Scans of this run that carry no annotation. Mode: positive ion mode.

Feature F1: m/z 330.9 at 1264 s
184.8 16
196.8 2
202.7 3
208.0 3
240.5 3
242.5 2
254.7 3
269.6 3
277.2 13
279.6 4
294.5 9
295.1 100
303.1 5
312.9 18
316.4 4

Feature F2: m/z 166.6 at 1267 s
104.7 7
110.9 6
120.0 72
120.9 4
133.5 3
134.8 93
148.8 9
152.6 100
166.6 46

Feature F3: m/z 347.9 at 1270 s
261.1 47
274.7 83
275.5 100
330.3 73

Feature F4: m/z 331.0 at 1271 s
177.0 5
184.8 3
197.4 5
202.6 12
256.2 6
262.8 3
277.0 11
295.0 100
312.3 9
313.0 13
313.8 2

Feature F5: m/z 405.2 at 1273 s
226.9 6
254.9 5
277.3 8
369.0 29
376.4 17
387.0 100
388.0 6
398.8 6

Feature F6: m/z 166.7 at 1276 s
106.5 6
120.0 40
121.1 6
133.7 3
134.8 90
147.7 8
149.0 13
151.5 23
152.6 100
166.5 46

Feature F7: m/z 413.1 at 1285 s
170.7 6
189.0 3
214.7 3
233.1 15
300.9 100
302.1 12
312.6 3
323.7 3
347.4 7
353.2 8
356.4 11
366.4 4
370.0 4
382.6 23
386.6 3
395.0 17
396.0 9
401.8 28
412.8 19

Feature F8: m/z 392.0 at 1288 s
149.0 100
150.1 2
163.0 3
165.2 2
166.8 48
180.7 2
260.5 14
261.5 2
278.8 58
279.9 5

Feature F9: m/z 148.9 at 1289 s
58.9 3
72.3 3
104.9 12
106.9 4
115.3 9
116.7 100
128.3 2
130.1 7
134.6 28
148.5 13

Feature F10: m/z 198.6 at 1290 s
84.0 17
101.0 18
110.9 26
134.9 9
139.0 15
148.8 36
154.7 16
162.9 15
165.7 26
166.7 100
180.8 41
183.4 28
198.4 3

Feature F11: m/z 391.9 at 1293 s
149.0 100
150.1 3
162.9 5
166.7 57
180.6 4
260.0 3
260.6 13
278.2 6
278.8 60
279.8 5
353.8 2

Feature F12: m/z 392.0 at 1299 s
112.5 5
149.0 100
150.0 4
163.1 4
166.1 3
166.8 57
260.0 6
260.6 12
261.5 2
278.8 66
279.7 6
344.5 2

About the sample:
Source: Pseudomonas aeruginosa
MS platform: LCQ Advantage
Study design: Pseudomonas aeruginosa PA14 was grown with or without the bile acid taurolithocholic acid (TLCA) to see how it alters specialized metabolism. Extracts were separated into fractions A-G and analysed by tandem MS, with media-only and media plus TLCA controls.
Strain: PA14
Treatment: untreated
Study: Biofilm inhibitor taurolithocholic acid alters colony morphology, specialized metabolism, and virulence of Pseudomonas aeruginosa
